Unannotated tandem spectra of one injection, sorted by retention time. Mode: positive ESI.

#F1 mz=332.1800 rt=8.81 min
strong (>30%): 149.061
medium (5-30%): 105.033 106.034 150.062
weak (<5%): 104.994 151.066 151.100 193.982 209.114 287.096

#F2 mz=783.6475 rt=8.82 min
strong (>30%): 337.102 365.134 780.594 781.095 781.595 782.090
medium (5-30%): 115.114 117.095 157.126 173.153 203.168 231.195 233.168 243.183 299.233 313.207 314.202 366.142 408.306 601.441 639.486 783.645

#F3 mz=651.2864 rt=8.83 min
strong (>30%): 337.105
medium (5-30%): 338.107 339.111
weak (<5%): 228.135 294.204 331.256 335.121 452.069 475.080 567.761 621.440 647.768

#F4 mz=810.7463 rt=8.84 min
strong (>30%): 145.123 289.238
medium (5-30%): 146.125 217.180 218.184 290.241 337.104 361.294 362.301 433.354 434.356 505.413 506.413 577.463 649.534 721.585 793.642 794.651 808.680
weak (<5%): 298.746 410.273 809.105

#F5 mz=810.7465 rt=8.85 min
strong (>30%): 145.122 289.237
medium (5-30%): 146.127 217.180 218.179 290.240 361.296 433.351 505.412 577.467 793.640 794.649 795.649
weak (<5%): 291.242 362.300 434.360 506.418 649.512 721.583 808.709

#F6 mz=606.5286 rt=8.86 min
strong (>30%): 117.093 173.154 175.136 231.195 337.107 365.137 563.387 597.957 598.453 598.956 600.425 600.934 601.427
medium (5-30%): 261.105 262.108 309.197 343.223 366.135 405.327 589.444 599.293 599.458

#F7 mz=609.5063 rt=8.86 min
strong (>30%): 173.154 269.719 597.952 598.458 600.429 606.473 606.968 607.469
medium (5-30%): 115.112 117.091 231.198 289.238 327.762 330.254 336.757 365.141 423.363 424.361 601.431 606.918 607.346 607.974

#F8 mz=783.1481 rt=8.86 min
strong (>30%): 365.134 366.141 780.593 781.100 781.597
medium (5-30%): 115.108 117.090 173.152 231.197 233.174 260.929 299.241 313.199 366.246 427.298 429.283 441.290 721.460 737.499 764.209 772.078 779.615

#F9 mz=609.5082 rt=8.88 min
strong (>30%): 597.957 598.457 606.467 606.969 607.472
medium (5-30%): 115.111 117.088 173.156 231.194 270.222 272.200 291.221 328.260 407.302 423.366 424.364 598.383 598.956 599.458 600.430 600.929 607.970

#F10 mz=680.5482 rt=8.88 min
strong (>30%): 337.105 365.136
medium (5-30%): 338.109 366.140 383.139 439.204 495.267 663.453 664.457
weak (<5%): 327.077 367.141 665.459

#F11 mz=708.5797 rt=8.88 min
strong (>30%): 365.136
medium (5-30%): 366.140 367.145 383.141 663.455
weak (<5%): 327.075 439.204 495.260 664.453

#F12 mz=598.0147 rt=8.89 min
strong (>30%): 115.110 173.154 231.194 233.178 243.175 269.719
medium (5-30%): 117.090 174.155 175.132 185.140 214.152 237.230 272.195 291.217 298.740 299.244 301.224 330.237 356.777 357.291 365.782 595.417

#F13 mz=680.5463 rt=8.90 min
strong (>30%): 337.105 365.136 663.453
medium (5-30%): 327.080 338.108 366.139 383.138 439.202 495.267 664.454 665.458
weak (<5%): 251.045 328.079 384.148 440.208 496.265 666.468

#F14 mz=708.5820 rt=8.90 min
strong (>30%): 365.136 366.138
medium (5-30%): 327.078 367.145 383.145 439.199 440.204 495.264 663.454 664.445
weak (<5%): 328.077 441.218

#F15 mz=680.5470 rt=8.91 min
strong (>30%): 337.106 365.137 663.453
medium (5-30%): 327.080 338.109 366.139 383.141 439.206 664.458 665.463
weak (<5%): 367.143 384.143 440.206 495.264 607.396 608.397

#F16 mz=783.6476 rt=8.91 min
strong (>30%): 115.113 780.597 781.094 781.599
medium (5-30%): 159.145 173.154 174.158 175.133 231.196 233.176 272.199 301.222 331.259 365.137 366.138 554.424 758.192 773.080 774.560 779.226 780.487 782.101

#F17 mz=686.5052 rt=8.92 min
strong (>30%): 214.152 235.159 236.887 239.169 241.154 244.164 253.219 254.143 261.113 290.722 313.199 330.229 365.137 366.141 423.355 441.230 469.192 605.422 665.458 681.896 684.496 686.507

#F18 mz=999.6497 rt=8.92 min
strong (>30%): 337.104 338.107
medium (5-30%): 285.011 329.164 339.113 663.462 685.436 686.434 687.439 871.640
weak (<5%): 248.884 321.989 332.150 365.133 384.920 448.129 463.717 664.471 704.530 770.913

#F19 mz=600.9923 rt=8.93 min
strong (>30%): 115.111 173.154 231.194 269.720 365.133 597.954 598.459 598.962
medium (5-30%): 117.091 174.158 185.137 233.171 241.198 243.174 261.107 270.226 272.201 289.235 298.745 301.719 357.285 429.283

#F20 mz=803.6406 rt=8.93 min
strong (>30%): 141.115
medium (5-30%): 98.070 112.089 142.113 189.109 214.968 233.175 283.262 331.241 337.106 360.006 403.009 439.195 439.232 462.930 495.265 551.329 607.410 719.470 733.498 746.533 800.606

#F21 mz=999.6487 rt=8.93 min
strong (>30%): 337.106
medium (5-30%): 220.135 337.915 338.107 685.435 686.442 687.448
weak (<5%): 109.102 117.089 163.110 261.116 322.200 335.165 335.846 339.111 407.299 430.792 496.268 517.389 703.429 727.497 915.408

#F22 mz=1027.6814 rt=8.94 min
strong (>30%): 365.137 366.138
medium (5-30%): 118.134 367.155 496.265 685.425 686.436
weak (<5%): 269.157 305.173 333.961 365.729 368.155 383.152 545.784 617.877 627.487 664.472 665.457 684.750 686.536 878.593 1017.099

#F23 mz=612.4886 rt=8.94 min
strong (>30%): 608.945 609.448 609.949
medium (5-30%): 115.113 173.155 214.153 338.115 600.438 600.934 610.451 610.948
weak (<5%): 117.092 185.130 243.176 302.207 311.223 365.133 371.236 430.289 486.353 543.383 601.445

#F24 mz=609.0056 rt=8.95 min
strong (>30%): 606.468 606.971 607.470
medium (5-30%): 115.113 117.092 173.154 214.157 231.195 233.173 243.177 269.719 298.741 327.761 597.954 598.459 598.957 600.430 600.930
weak (<5%): 289.236 301.219 599.453 605.962

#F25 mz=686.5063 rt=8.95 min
strong (>30%): 117.091 157.117 175.134 206.138 215.125 215.160 233.177 261.717 282.272 293.202 301.212 328.248 337.097 341.208 371.243 518.388 610.404 617.431 665.465 667.457 683.530 684.619

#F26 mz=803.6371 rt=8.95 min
strong (>30%): 141.115
medium (5-30%): 104.051 112.085 118.097 173.149 174.142 217.084 233.169 285.021 301.222 335.222 351.214 413.242 439.214 495.264 551.321 567.951 663.450 733.508 733.573 734.508 801.651

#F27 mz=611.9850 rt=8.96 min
strong (>30%): 608.944 609.448 609.949
medium (5-30%): 115.113 173.155 214.154 243.176 267.158 301.208 330.244 600.430 600.929 610.453
weak (<5%): 199.105 272.197 310.215 417.294 487.324 564.379 601.439 601.944 608.489

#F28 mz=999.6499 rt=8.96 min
strong (>30%): 337.104 338.109
medium (5-30%): 107.963 339.107 685.437 686.440 687.454
weak (<5%): 207.101 225.041 228.902 268.854 335.182 336.224 374.072 440.210 531.310 941.651

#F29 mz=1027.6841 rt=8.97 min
strong (>30%): 365.135
medium (5-30%): 366.138 367.139 664.447 685.433 686.430 687.427
weak (<5%): 158.964 163.071 192.942 215.966 218.971 243.096 289.097 495.260 496.265 504.915 651.867 665.455 787.790 1024.688 1026.063

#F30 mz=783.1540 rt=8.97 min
strong (>30%): 780.593 781.095 781.595
medium (5-30%): 115.073 115.113 117.088 173.153 174.162 175.135 229.136 233.175 291.230 312.225 338.115 365.136 366.138 371.235 388.278 779.534 779.557 780.515 781.436

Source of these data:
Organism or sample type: Homo sapiens
Instrument: maXis
Preparation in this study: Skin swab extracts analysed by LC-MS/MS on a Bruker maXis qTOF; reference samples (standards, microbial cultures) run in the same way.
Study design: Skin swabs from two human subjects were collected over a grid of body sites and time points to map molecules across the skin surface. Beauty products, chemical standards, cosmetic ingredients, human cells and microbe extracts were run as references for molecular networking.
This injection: material: skin swab
Dataset: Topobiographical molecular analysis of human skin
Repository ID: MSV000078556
